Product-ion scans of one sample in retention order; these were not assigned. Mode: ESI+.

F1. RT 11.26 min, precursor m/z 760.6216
492.6512:999 490.6508:995 546.6155:782 548.6098:699 430.6950:670 488.6528:621 372.7368:559 432.6902:521 428.6946:442 550.6045:416 256.8217:393 374.7335:329 254.8231:295 434.6895:248 544.6125:239 258.8192:219 486.6573:219 260.8143:197 552.6034:197 487.6933:194 370.7403:188 602.5827:183 80.9462:174 312.7784:170 388.7168:168 378.7355:154 330.7559:150 251.8616:148 443.1225:148 174.1012:145 232.0816:143 302.0558:143 320.7688:143 371.8590:139 417.7610:139 82.9410:134

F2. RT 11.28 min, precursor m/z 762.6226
548.6103:999 550.6107:739 546.6129:644 604.5756:628 606.5745:419 492.6508:359 488.6529:317 432.6931:205 549.6395:203 256.8157:194 602.5781:194 552.5884:185 544.6240:184 547.6530:184 545.6597:175 605.6122:169 430.7003:156 494.6503:149 543.6562:131 434.6871:126 660.5309:124 233.0189:112 603.6069:112 372.7304:111 542.6795:110 311.1096:107 608.5618:105 77.9263:102 601.6163:101 101.0739:96 607.4245:93 392.8010:92 479.7460:92 500.6819:92 442.7137:91 198.8618:88

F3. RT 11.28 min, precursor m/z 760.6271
490.6522:999 434.6897:573 548.6094:516 430.6950:507 550.6133:499 546.6119:467 256.8199:439 432.6904:405 254.8256:394 544.6195:317 316.7750:273 428.6885:270 372.7367:268 494.6533:258 486.6541:256 314.7800:234 545.6606:222 436.6849:217 260.8054:211 488.6505:192 602.5724:185 374.7306:173 604.5597:162 196.8668:143 514.9718:138 192.2156:136 258.8185:136 328.7619:136 278.1838:134 264.8499:132 339.8618:130 417.0797:130 603.6091:130 430.1845:128 486.7466:128 360.3318:126

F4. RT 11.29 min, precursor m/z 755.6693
490.6551:999 432.6926:748 488.6569:719 486.6585:589 434.6924:456 430.6973:455 372.7375:337 492.6513:308 256.8203:291 374.7376:260 254.8260:254 487.6895:252 485.6923:232 544.6153:227 376.7300:223 436.6900:207 546.6046:176 429.7352:165 198.8605:139 314.7774:127 538.6991:114 483.6936:107 193.0930:105 167.0891:104 233.0219:101 370.7311:99 548.6854:96 637.2765:94 303.1320:93 434.3878:93 434.4997:93 486.8168:93 539.6706:93 117.0917:91 484.7444:91 545.6506:88

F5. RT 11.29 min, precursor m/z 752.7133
432.6953:999 430.6933:763 374.7378:464 488.6536:316 376.7318:296 490.6581:286 486.6586:249 428.7002:245 487.6932:225 538.6990:197 429.7310:180 254.8248:174 372.7395:151 256.8238:144 258.8150:141 434.6928:139 436.6919:130 485.6959:125 544.6114:109 233.0310:108 260.8233:108 486.7360:108 482.7379:106 198.8608:99 316.7853:96 541.6747:93 231.1201:92 431.7228:92 483.6982:91 429.0432:89 362.7471:88 400.7918:88 427.7430:88 540.7010:85 250.1081:83 361.1284:83

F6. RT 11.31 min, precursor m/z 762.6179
548.6083:999 490.6579:886 546.6132:883 256.8209:716 550.6138:615 432.6920:613 434.6859:467 254.8223:447 488.6562:417 430.6953:351 604.5596:339 374.7363:309 258.8135:299 428.7068:296 552.6043:286 370.7349:281 486.6591:253 372.7406:249 314.7788:244 602.5763:221 545.6505:218 198.8612:208 101.0670:183 524.5834:183 546.6793:181 606.5818:178 371.1161:176 379.7321:176 386.1781:166 251.0329:163 168.0331:161 194.0968:161 316.7778:156 550.6734:156 104.0513:153 362.8291:153

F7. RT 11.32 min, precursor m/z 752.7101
488.6534:999 483.6972:662 485.6949:490 432.6962:482 430.6965:429 486.6601:421 429.7324:396 538.7036:370 541.6591:368 543.6477:364 540.6949:339 427.7374:325 376.7294:302 428.6972:270 482.7388:264 434.6819:255 536.7013:221 374.7458:210 240.8485:204 481.7015:202 594.6502:176 489.6957:170 87.0867:165 480.7405:165 487.6987:163 539.6567:161 593.6908:161 431.7308:153 484.7313:151 591.7010:149 544.6146:147 186.1211:145 542.7018:145 408.7056:143 198.0018:139 254.8180:125

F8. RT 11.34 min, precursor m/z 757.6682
488.6544:999 546.6142:655 434.6906:529 544.6125:500 432.6930:478 374.7332:461 430.6982:441 486.6595:292 548.6085:290 370.7448:258 487.6881:235 436.6797:227 376.7316:216 543.6589:196 428.6955:192 254.0507:181 372.7338:177 256.8164:175 196.8661:163 431.7261:159 258.8200:157 489.6901:155 314.7881:146 436.7599:146 394.2314:144 254.8254:140 485.6965:138 147.0120:136 330.9670:136 206.9195:132 434.2376:130 547.9811:130 527.4644:128 378.7292:124 146.0519:122 279.1222:122

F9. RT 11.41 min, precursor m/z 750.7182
430.6991:999 432.6954:914 428.6997:639 374.7381:538 486.6614:482 372.7377:412 483.7001:405 425.7417:370 434.6895:366 370.7421:246 256.8174:232 376.7293:223 488.6572:217 427.7359:209 482.7395:207 487.6974:166 484.7280:157 488.7260:155 196.8653:145 198.8614:143 424.3065:143 80.9457:135 748.5749:135 318.7768:132 165.9662:130 429.7327:130 285.8363:128 378.9408:126 369.1640:124 432.5191:124 178.0167:120 283.2576:120 481.1032:120 477.7603:116 436.7255:112 485.8632:112

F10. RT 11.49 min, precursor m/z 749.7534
430.6944:999 374.7307:507 428.7008:500 372.7379:477 432.6919:456 429.7382:297 370.7351:290 486.6589:267 427.7392:233 376.7328:221 488.6551:184 256.8163:149 378.7282:147 481.6938:140 485.6927:129 192.9819:127 371.7768:127 423.7356:124 426.7841:122 180.9555:120 355.8428:117 374.7722:117 336.9972:113 431.7253:113 137.0582:111 475.8163:110 195.0975:108 312.7769:108 363.2495:108 373.7816:108 432.7761:108 311.1400:106 343.1632:106 425.7463:106 436.6971:104 266.2581:103

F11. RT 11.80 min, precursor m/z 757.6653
488.6527:999 546.6135:470 434.6879:453 432.6940:393 430.6953:313 256.8148:275 548.6086:237 428.6995:230 374.7346:224 544.6099:218 372.7344:197 487.6897:166 541.6547:149 370.7359:140 388.7009:140 196.8593:138 258.8102:131 545.6519:114 216.0569:112 552.6248:109 486.6609:105 436.6933:103 177.1093:100 221.1740:93 338.1073:93 193.1171:92 602.6009:92 123.1256:89 224.8789:89 521.1709:89 209.1010:87 299.0570:87 438.6837:87 458.8422:87 294.1340:86 331.7227:86

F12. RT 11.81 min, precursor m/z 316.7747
256.1131:999 196.8615:474 80.9453:453 82.9420:438 213.1157:407 210.8235:366 198.8567:319 149.0605:314 249.1177:309 163.0961:293 200.8562:293 107.1149:283 265.1562:283 315.1794:283 248.0208:278 237.1110:268 288.9409:268 315.0865:268 258.1305:263 262.1157:263 279.1434:258 140.8987:237 230.1380:227 315.1217:227 238.1100:221 239.0034:211 255.1402:211 138.9286:190 211.1324:180 206.0850:165 284.1190:155 260.1401:149 258.8304:134 213.7546:129

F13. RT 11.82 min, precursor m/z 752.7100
430.6942:999 432.6912:491 488.6575:461 486.6564:331 374.7357:314 485.6974:263 376.7341:255 428.6942:240 254.8188:234 490.6533:220 543.6470:201 434.6871:198 436.6919:171 256.8156:164 489.6832:157 429.7328:148 478.7343:133 314.7767:128 316.7742:123 372.7396:121 287.2673:116 487.6883:116 430.7394:104 483.6899:104 247.0950:101 482.7431:101 309.0324:97 183.0525:94 217.2565:93 371.7790:93 427.7337:93 481.7166:93 220.8636:88 482.3075:86 541.6481:84 452.1684:83

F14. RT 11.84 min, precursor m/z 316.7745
80.9448:999 315.1661:720 213.1081:656 256.1159:593 125.0674:482 176.0338:441 82.9419:378 221.1025:378 230.1312:349 278.1400:349 203.1019:343 124.0668:308 233.1965:308 192.0849:302 273.1685:302 107.0591:285 138.8978:279 261.1794:279 249.1486:267 124.0823:261 198.0568:261 234.0776:261 198.8624:256 249.1705:250 237.1136:232 196.8598:226 140.8964:209 248.1267:209 260.8101:180 274.1320:180 314.3699:180 200.8587:174 254.8127:168 245.2013:163 146.0321:151 242.0953:134

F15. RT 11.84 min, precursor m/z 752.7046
432.6894:999 430.6953:944 486.6574:646 490.6515:643 485.6855:484 488.6534:474 434.6888:366 428.6973:327 374.7328:297 370.7422:242 487.6927:207 372.7376:195 483.6991:183 427.7353:176 429.7296:176 376.7299:175 436.6930:166 254.8219:150 431.7194:150 544.6207:150 157.1021:133 162.0591:131 256.8205:131 234.9848:130 411.0016:121 635.4270:118 422.7678:114 260.8582:112 486.7145:109 479.3555:100 480.7422:100 540.6954:100 151.0691:99 164.0518:99 519.0273:99 554.6020:99

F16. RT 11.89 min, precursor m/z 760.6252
548.6119:999 490.6541:930 546.6123:655 432.6941:514 428.7036:351 434.6930:346 430.6920:344 370.7430:297 488.6519:292 372.7350:267 550.6104:265 314.7716:247 545.6472:245 254.8233:228 554.8816:205 196.8645:200 374.7328:200 544.6177:200 602.5809:198 486.6648:195 436.6955:193 198.8626:173 490.7412:166 324.7695:163 523.1918:163 256.8185:161 500.9887:161 527.0730:161 604.5690:153 258.8158:151 288.1519:151 220.9768:148 360.8224:146 388.7259:143 80.9542:141 297.1396:141

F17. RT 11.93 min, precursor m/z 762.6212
548.6140:999 546.6112:594 550.6061:582 606.5714:320 494.6503:306 604.5683:246 602.5745:212 552.6051:206 543.6527:188 545.6507:188 432.6875:168 430.6973:156 547.6506:155 605.6017:154 554.6019:142 428.6966:138 486.6643:126 258.8088:124 488.6559:121 388.7058:105 544.6169:105 87.0440:101 372.7401:98 482.5316:98 392.8556:97 316.7674:95 545.3602:94 213.0728:92 370.7353:91 386.7091:91 491.6791:91 602.1926:91 164.9245:90 374.7423:90 267.1677:88 123.0399:87

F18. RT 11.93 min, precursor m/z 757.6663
490.6545:999 488.6555:988 256.8214:458 370.7368:432 432.6949:420 548.6117:352 434.6898:343 372.7409:319 196.8661:289 486.6571:287 430.6957:276 544.6080:273 374.7289:262 546.6176:240 312.7821:233 428.6989:203 254.8200:180 258.8161:170 487.6918:163 545.6743:147 261.1903:145 175.1259:126 721.1694:119 485.7684:114 436.6807:108 602.5566:108 349.3189:107 198.8672:105 343.9598:103 440.3655:103 374.8016:96 707.4622:96 642.5203:94 182.8245:93 202.0334:93 226.9411:93

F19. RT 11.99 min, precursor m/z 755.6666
434.6889:999 488.6537:973 430.6951:749 544.6142:639 432.6952:569 546.6138:343 254.8209:334 428.6956:304 258.8129:261 256.8181:243 374.7295:226 370.7389:209 372.7366:209 376.7314:204 487.6842:204 489.7037:182 82.9424:174 486.6555:172 541.6522:169 543.6416:165 314.7724:163 548.6173:163 477.3911:154 244.1570:152 668.5284:148 191.9557:145 198.8585:143 429.7454:143 481.2815:143 135.9919:137 169.0210:137 318.7668:135 336.3075:132 312.7708:124 330.9952:124 495.7500:124

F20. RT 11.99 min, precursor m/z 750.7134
432.6884:999 430.6930:960 486.6566:764 428.6966:568 372.7343:565 488.6559:485 483.6998:316 485.6956:287 374.7325:279 376.7321:237 378.7259:233 425.7463:229 312.7736:217 427.7415:210 429.7293:198 254.8239:182 196.8606:180 371.7798:163 331.0676:157 380.8863:157 480.7411:149 256.8165:138 436.6827:134 258.8159:130 281.8449:126 155.1748:124 165.0517:124 314.7689:122 198.8665:118 487.6905:118 190.0190:116 211.0486:116 316.7698:114 348.9405:114 138.9075:111 373.7659:111

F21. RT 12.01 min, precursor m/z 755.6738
432.6955:999 490.6535:933 488.6576:817 430.7012:742 372.7366:526 434.6913:526 256.8208:513 546.6175:418 428.7030:405 258.8158:244 486.6598:229 436.6892:225 374.7360:223 386.7184:207 376.7319:202 254.8263:197 196.8642:195 544.6227:188 316.7808:167 370.7440:152 429.7316:148 545.6567:148 138.9086:136 260.8244:126 485.7002:123 318.7779:121 487.6971:117 548.6101:117 543.6723:111 144.1634:108 292.9408:100 314.7813:100 312.1670:99 378.7292:99 538.6934:99 383.7579:98

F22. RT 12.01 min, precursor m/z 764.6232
550.6097:999 548.6092:894 606.5728:503 430.7010:491 490.6529:491 552.6090:414 372.7378:410 488.6559:387 436.6825:385 546.6159:364 256.8195:360 314.7805:357 254.8227:298 428.6979:289 258.8163:257 312.7863:250 602.5884:248 604.5735:234 316.7732:225 434.6931:221 370.7466:218 432.6923:216 436.7347:209 198.8565:200 608.5732:193 446.6666:191 486.6558:182 482.5515:171 392.7590:168 374.1303:162 544.6139:155 344.8580:152 177.1133:148 392.8654:148 534.0302:148 388.7259:146

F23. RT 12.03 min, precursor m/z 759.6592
490.6503:999 548.6094:952 430.6969:718 488.6508:627 546.6131:627 432.6966:609 254.8185:488 544.6154:473 256.8183:458 434.6892:387 314.7755:316 370.7426:310 486.6628:307 388.7185:290 198.8593:278 380.8017:263 436.6882:263 372.7398:260 316.7768:257 546.2559:257 374.7267:254 472.3022:239 602.5682:234 428.7032:230 196.8577:222 351.2383:222 176.0714:216 117.0918:213 441.3834:207 552.6256:204 233.1640:201 546.6835:195 231.0923:192 549.6131:192 550.6098:192 256.8591:189

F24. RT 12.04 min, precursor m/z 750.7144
430.6967:999 432.6907:629 428.6970:500 372.7380:470 483.7016:415 486.6513:398 488.6513:389 427.7391:373 425.7340:338 370.7400:333 434.6916:296 371.7720:284 376.7339:275 254.8215:247 429.7350:242 258.8161:238 487.6976:207 314.7811:203 431.7993:193 213.0870:172 80.9451:170 378.7272:170 256.8243:156 374.7334:156 354.7677:154 489.6675:147 402.9387:137 422.7725:137 462.2173:137 267.0504:135 427.3637:135 254.8581:133 343.2114:133 367.7752:133 428.4781:133 481.7031:133

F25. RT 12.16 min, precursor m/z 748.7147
430.6953:999 425.7397:455 372.7369:445 374.7325:441 428.6978:405 432.6994:343 427.7362:320 254.8219:218 429.7333:194 314.7850:184 370.7365:184 478.7428:184 481.7050:170 258.8186:168 371.7733:161 483.7042:161 480.7475:152 424.7729:151 369.7756:147 482.7415:139 373.7763:137 376.7310:135 198.8627:132 484.7326:130 175.0418:125 318.7757:125 485.6929:123 256.8180:121 370.1520:121 715.4320:116 539.6688:114 380.7817:113 378.3199:111 80.9417:109 243.9375:107 249.9351:107

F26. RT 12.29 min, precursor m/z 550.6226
256.8144:999 200.8564:864 80.9488:703 299.3708:652 162.9977:635 340.3087:610 206.8998:601 198.8601:584 254.8268:584 255.0490:584 189.0508:542 547.5306:533 76.9641:508 318.1649:508 281.0889:474 362.2698:474 131.8653:466 244.1144:466 299.3460:466 161.9714:457 298.3433:440 231.9699:432 401.2492:423 138.9024:415 377.1028:415 277.1468:407 196.8712:398 473.2323:381 491.4413:381 233.0247:373 270.3387:373 82.9409:364 218.9100:364 379.1748:347 434.3792:347 151.0137:339

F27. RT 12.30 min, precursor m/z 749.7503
430.6963:999 428.6982:621 374.7342:471 372.7363:389 486.6556:350 483.7000:335 432.6918:314 425.7489:310 256.8239:291 424.7818:267 427.7359:220 376.7311:218 421.1857:206 538.6776:204 478.7324:199 279.1526:185 434.6843:178 485.6951:178 370.7358:171 369.7805:164 343.9415:160 196.8613:157 371.7877:157 487.6932:157 390.8449:155 339.3889:148 488.6606:148 278.9135:145 429.7289:143 381.7572:141 254.8192:136 503.0729:136 423.7375:134 517.8806:134 312.7802:131 289.1581:129

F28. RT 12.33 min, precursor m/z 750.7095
428.6992:999 430.6928:837 432.6906:724 254.8258:624 434.6951:521 372.7353:480 374.7332:475 486.6581:471 376.7280:463 483.6966:427 487.6841:331 429.7430:329 427.7358:325 256.8192:319 485.6937:267 314.7784:223 425.7370:191 138.9029:165 173.9858:148 83.0820:146 423.7346:146 258.8176:144 251.1303:140 82.9426:138 370.7419:138 205.0394:128 221.1625:122 208.8916:120 323.1872:118 379.6698:116 560.7067:114 283.2556:110 206.0683:108 448.8655:106 477.3226:106 480.7554:106

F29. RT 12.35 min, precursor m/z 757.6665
488.6539:999 432.6887:739 546.6090:520 486.6601:379 548.6151:348 256.8218:343 434.6920:281 430.6971:274 258.8145:234 436.6873:230 372.7403:222 254.8192:184 428.6946:178 316.7801:174 487.6930:172 544.6179:161 312.7810:149 293.7625:138 492.7087:138 196.8634:136 376.7281:128 262.7759:121 370.7491:121 138.9028:119 314.7801:117 318.7718:115 483.6969:113 390.7022:109 427.8605:109 206.8963:105 638.8757:103 436.8962:101 507.8444:101 541.6328:101 194.0935:100 476.9962:98

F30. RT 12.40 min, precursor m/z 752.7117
432.6940:999 488.6543:704 430.6932:622 256.8221:397 434.6951:388 374.7307:360 428.7010:322 483.6954:247 544.6138:240 490.6529:226 431.7294:211 486.6591:207 427.7303:202 369.7888:197 487.6920:195 372.7355:153 429.7362:149 376.7304:142 131.0676:129 425.7431:124 449.7260:124 322.9449:122 200.8617:120 258.8143:120 251.1182:116 370.7363:116 371.2467:116 750.5576:115 253.1510:113 226.9533:111 168.0256:109 543.6630:109 314.8407:107 341.0757:107 201.0430:106 605.3730:106

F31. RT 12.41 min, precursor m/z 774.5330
490.6531:999 256.8185:572 430.6995:523 488.6570:442 432.6932:411 612.5672:372 492.6539:355 374.7393:346 544.6063:336 548.6143:274 314.7811:257 372.7419:250 388.7129:250 610.5687:245 668.5210:207 316.7852:204 254.8252:202 370.7396:202 258.8184:199 550.6061:199 486.6596:197 483.7091:192 666.5381:187 233.0257:183 376.7308:180 196.8185:175 238.8454:173 80.9670:168 255.0976:168 109.1269:154 424.9326:154 255.1185:151 488.7588:151 234.1833:142 425.7936:142 450.6667:139

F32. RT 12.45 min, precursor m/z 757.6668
490.6532:999 546.6194:484 488.6541:442 544.6230:363 486.6561:346 372.7362:279 492.6503:256 432.6870:251 548.6089:249 254.8232:241 256.8182:226 434.6863:226 312.7825:220 545.6536:211 376.7363:201 430.6969:196 370.7463:177 314.7751:169 436.6794:167 429.7335:154 374.7313:150 200.8631:148 490.7202:148 203.0631:142 346.9968:140 311.1499:137 313.1178:137 376.1920:131 431.7519:131 428.6953:129 162.0244:127 89.0604:125 438.6965:125 487.6844:125 264.7458:123 538.7048:120

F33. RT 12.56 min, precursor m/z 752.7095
432.6949:999 430.6995:696 488.6548:552 486.6564:488 490.6553:366 372.7366:347 256.8196:336 428.7007:322 258.8155:276 434.6904:246 374.7332:238 376.7325:205 196.8617:189 429.7299:168 254.8254:165 370.7423:141 485.7048:130 483.6952:127 425.7334:115 427.7400:111 81.0688:100 283.2664:98 371.7781:98 233.1737:96 436.6795:93 318.7932:89 328.9277:89 373.1530:89 206.8954:87 375.8458:86 316.6707:83 107.9647:82 224.8798:82 387.1168:82 395.2119:82 277.9120:81

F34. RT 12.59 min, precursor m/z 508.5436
508.5414:999 307.1557:196 256.2645:172 236.1084:170 361.0594:170 80.9449:168 82.0488:163 167.0346:160 98.9188:158 284.2936:158 250.1199:156 198.8579:151 203.8909:151 258.8627:151 75.0161:144 102.0854:141 283.2589:141 189.0969:139 505.3506:137 357.8295:134 173.9910:132 267.1705:132 315.1610:129 389.1796:129 280.0096:125 397.3714:115 225.0730:113 412.0878:110 191.1087:108 271.0544:108 410.2779:105 123.0397:103 256.3008:103 333.2056:103 337.0886:103 326.9539:101

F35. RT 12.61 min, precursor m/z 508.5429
508.5441:999 196.8658:219 341.3685:183 256.2616:171 201.0622:146 213.0753:144 363.3102:140 95.0873:136 272.9657:132 138.9017:122 394.3416:122 467.5015:118 149.0363:116 256.2975:116 104.0086:112 493.1383:112 230.1322:106 219.9195:104 365.1464:104 176.0290:102 413.1860:102 231.1405:97 254.8230:95 283.2019:93 181.0759:91 247.1358:91 208.9690:89 351.1784:89 390.9541:89 466.4877:89 393.0045:87 90.9728:83 506.3497:83 284.2834:81 162.0520:79 333.1909:79

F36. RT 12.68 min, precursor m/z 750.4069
709.3798:999 710.3820:527 432.6934:495 711.3793:452 430.6965:447 428.6915:286 712.3759:259 372.7366:245 374.7315:233 483.6987:219 376.7320:208 429.7323:179 427.7368:177 481.7101:176 434.6915:149 488.6543:146 370.7367:145 482.7362:143 254.8204:135 487.6996:125 485.6910:123 425.7409:122 314.7813:119 486.6538:117 260.8109:107 431.7265:106 554.3416:102 196.8647:97 256.8167:97 367.6654:97 710.4783:94 268.8431:93 370.7977:92 526.9345:92 106.9998:90 140.8921:90

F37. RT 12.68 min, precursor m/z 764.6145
548.6120:999 550.6108:545 256.8207:481 604.5767:471 254.8223:332 428.6953:294 662.5512:291 606.5629:285 372.7341:268 374.7372:264 430.6959:253 432.6895:251 486.6552:249 608.5618:239 434.6901:203 488.6520:192 552.6127:192 546.6171:182 575.6080:165 107.9664:158 544.6147:152 430.7585:148 436.6747:144 312.7809:139 390.8637:137 234.0267:135 314.7834:135 453.3533:135 196.8667:133 256.8675:133 494.4370:133 550.7809:133 554.6084:133 370.7388:125 394.7957:122 175.0335:120

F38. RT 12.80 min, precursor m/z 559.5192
559.5179:999 256.8197:191 80.9437:173 463.3014:159 479.2638:157 327.1426:155 545.3251:155 196.8672:150 211.0587:148 222.8726:148 190.0238:146 534.2822:139 466.9455:137 171.0181:134 194.0144:132 489.0924:132 254.8181:127 267.1199:127 439.2123:127 216.9211:121 313.0381:121 225.8741:118 259.1328:116 327.2001:116 224.0226:112 374.0490:112 233.0285:109 119.0165:107 107.9691:105 314.7921:100 124.0856:96 255.2339:96 353.2098:91 247.9535:86 266.8600:86 372.7238:86

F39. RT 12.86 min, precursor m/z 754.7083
432.6935:999 430.6977:751 490.6540:713 486.6598:469 488.6562:465 372.7340:392 492.6534:370 434.6939:355 254.8196:325 376.7351:305 428.6998:290 546.6108:290 487.6881:229 198.8627:217 258.8138:201 256.8207:195 312.7831:189 260.8308:185 374.7386:183 314.7787:179 200.8513:175 436.6812:173 544.6243:158 447.7088:156 299.0648:148 485.6917:148 323.9923:136 125.0815:134 488.7481:134 370.7297:130 427.7421:128 255.1188:126 527.6616:122 196.8608:120 690.9263:116 378.7157:112

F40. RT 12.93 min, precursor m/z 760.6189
546.6116:999 548.6050:635 430.6917:469 550.6052:395 196.8642:391 428.6954:343 432.6877:326 434.6846:315 372.7331:282 488.6591:246 374.7326:231 256.8176:223 544.6107:221 233.0224:215 486.6597:212 376.7310:187 254.8217:170 316.7673:170 135.0058:164 302.7041:149 370.7388:141 255.0480:139 294.9245:135 359.0435:135 438.8874:135 547.6584:135 727.6283:133 314.7730:130 391.2316:130 457.3558:130 124.0888:128 290.9405:128 158.0402:126 303.0190:124 403.1881:122 216.1438:120

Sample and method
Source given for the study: Porites
Mass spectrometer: maXis
Run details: method: maXis QTOF
Study: Coral Interface Metabolomics
